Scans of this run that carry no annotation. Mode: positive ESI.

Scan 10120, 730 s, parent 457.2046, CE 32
121.0628 50
123.0418 61
137.0567 100

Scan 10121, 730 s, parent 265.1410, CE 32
84.9594 70
146.9749 44
154.9667 17
176.9003 21
202.9853 75
208.8819 27
220.9518 24
220.9949 100
227.9510 39
232.9967 50
236.9559 21
237.9090 31
251.0067 53
251.1223 24

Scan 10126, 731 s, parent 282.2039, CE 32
250.1777 100
282.2051 65

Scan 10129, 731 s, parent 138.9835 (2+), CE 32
78.3881 91
111.6655 89
124.6168 100
218.8773 85

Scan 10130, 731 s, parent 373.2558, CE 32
93.3078 1
373.2578 100

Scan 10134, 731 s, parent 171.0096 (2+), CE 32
69.0701 8
72.0443 7
74.9309 11
89.0711 16
95.9333 14
108.9414 38
110.9569 52
114.9710 6
128.9862 9
135.1168 7
155.0028 7
156.9647 9
157.0180 100
158.0170 6

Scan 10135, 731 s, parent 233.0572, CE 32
84.9598 20
99.0803 10
100.9913 9
155.0380 28
171.0078 5
173.0487 78
183.0335 6
186.9999 7
189.0167 10
191.0589 16
201.0452 100
205.0107 16
219.0290 28
219.0624 6

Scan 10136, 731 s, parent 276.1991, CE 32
72.9371 29
84.9596 62
163.1473 26
181.1593 20
190.8746 42
191.8800 22
208.8827 100
216.9247 20
221.8857 20
236.8801 26
259.1727 77
262.9309 27

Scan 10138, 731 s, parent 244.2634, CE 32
71.0853 3
84.9597 4
130.9430 3
181.9165 7
185.9089 4
200.0130 6
203.8771 3
215.9367 5
218.8679 5
220.8848 5
221.8820 3
226.1820 4
231.0403 4
244.2634 100

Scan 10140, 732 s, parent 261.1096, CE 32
72.9358 18
84.9598 62
116.9855 18
133.0179 28
135.0137 100
153.0244 55
169.9256 20
186.9305 28
201.0443 45
204.9391 41
214.9607 39
218.8692 22
220.8803 30
232.9727 24

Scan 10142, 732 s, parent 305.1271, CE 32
67.9350 16
84.9599 17
201.8656 22
202.8729 52
203.8808 19
218.8688 100
219.8753 28
220.8840 100
227.0950 23
234.8988 14
245.1090 14
273.0995 19
276.8535 14
290.9591 22

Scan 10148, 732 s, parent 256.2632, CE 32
84.9597 21
168.9252 25
183.9124 13
185.9269 16
186.9366 22
196.9199 50
196.9568 28
203.9382 23
207.1357 8
210.9389 10
214.9300 22
241.9510 19
242.9298 30
256.2628 100

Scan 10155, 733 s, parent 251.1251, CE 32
80.9476 24
84.9606 31
98.9843 41
99.0807 34
161.0107 55
173.0099 79
188.9698 75
206.9794 100
218.9797 40
219.0186 31
223.0663 71
236.9906 64
241.0760 55
251.1245 89

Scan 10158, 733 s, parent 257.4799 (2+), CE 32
84.9599 42
161.1328 18
189.1279 20
200.0134 17
207.1382 39
210.9478 22
211.9645 19
216.9144 18
224.9162 21
227.4528 15
242.9293 100
243.1584 28
243.9343 18
260.9397 18

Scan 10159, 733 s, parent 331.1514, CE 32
80.9482 25
98.9846 51
109.1001 22
222.8993 31
259.1232 32
284.1129 37
296.9586 29
299.1418 100

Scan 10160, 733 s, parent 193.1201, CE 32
72.9374 17
84.9597 100
115.0070 19
116.9623 24
128.9568 14
132.9575 35
133.0171 31
146.9676 25
160.9522 19
161.0121 96
164.9803 10
178.9645 15
179.0228 33
193.1231 14

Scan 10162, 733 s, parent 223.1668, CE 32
73.0468 6
84.9595 36
149.0236 17
165.0029 5
173.0479 19
191.0039 7
191.0617 8
191.1009 8
195.0006 8
207.0322 81
208.9780 5
209.0133 48
213.0099 14
223.1689 100

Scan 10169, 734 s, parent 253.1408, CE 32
84.9598 79
95.0850 11
98.9145 10
98.9836 14
163.0060 19
175.0071 22
186.0354 9
221.1518 48
225.0952 15
238.8686 13
238.9430 36
239.0353 42
239.1228 10
253.1377 100

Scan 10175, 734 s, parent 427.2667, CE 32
204.1703 1
427.2668 100

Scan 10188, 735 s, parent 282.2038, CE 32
250.1778 100
282.2058 60

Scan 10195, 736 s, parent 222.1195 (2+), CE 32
84.9595 4
207.0332 8
224.9916 3
225.0429 100
227.0249 13

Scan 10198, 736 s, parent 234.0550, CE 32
55.9351 22
72.9373 25
84.9596 39
90.9481 29
105.9341 16
118.9419 14
142.9790 22
145.0494 100
156.0423 19
158.9749 19
173.0485 23
174.0522 74
202.0500 92
220.0280 39

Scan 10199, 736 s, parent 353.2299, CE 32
196.0897 76
266.9791 100
320.8932 85

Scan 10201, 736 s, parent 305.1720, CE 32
67.9348 16
84.9596 14
201.8654 22
202.8730 62
203.8783 23
216.8902 12
218.8685 93
219.8748 28
220.8836 100
221.8843 14
234.8991 19
242.9026 14
276.8518 18
290.9628 22

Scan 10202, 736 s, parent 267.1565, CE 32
84.9599 45
106.9636 23
109.0655 26
235.1314 100
238.8261 38

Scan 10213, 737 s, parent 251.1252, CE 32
80.9478 32
98.9839 71
99.0803 36
143.0005 24
161.0104 70
167.0841 19
172.9806 19
173.0109 100
173.0438 25
188.9683 76
206.9790 93
218.9796 39
219.0183 36
236.9913 50

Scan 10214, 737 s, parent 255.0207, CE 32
84.9597 100
139.0715 27
195.0007 31
208.9781 31
213.0122 26
222.9950 57
240.9349 26

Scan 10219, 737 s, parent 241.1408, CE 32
84.9597 30
99.0813 17
105.0338 24
182.9422 22
183.9121 100
200.9521 11
201.9224 33
203.9399 12
208.9870 14
209.1159 11
223.1665 11
227.0575 23
227.9368 30
229.0032 22

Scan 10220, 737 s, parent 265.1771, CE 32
84.9607 70
96.9390 22
146.9767 24
176.9025 35
190.9890 25
202.9871 60
220.9938 100
227.9518 24
232.9981 43
237.9108 54
251.0101 39

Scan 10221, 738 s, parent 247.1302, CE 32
84.9598 42
158.9280 37
171.0071 34
183.9128 17
184.9134 50
189.0173 46
200.9471 23
201.0166 43
202.9258 17
203.0320 31
219.0257 100
219.0915 44
232.9286 72
233.0429 82

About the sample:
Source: Homo sapiens
MS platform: Thermo Q Exactive HF-X Orbitrap
Sample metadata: run type: standard; material: NIST SRM 1950 blood plasma; chromatography: Reversed phase; Acquity UPLC HSS T3 C18 (100 x 2.1mm, 1.8um)
Title: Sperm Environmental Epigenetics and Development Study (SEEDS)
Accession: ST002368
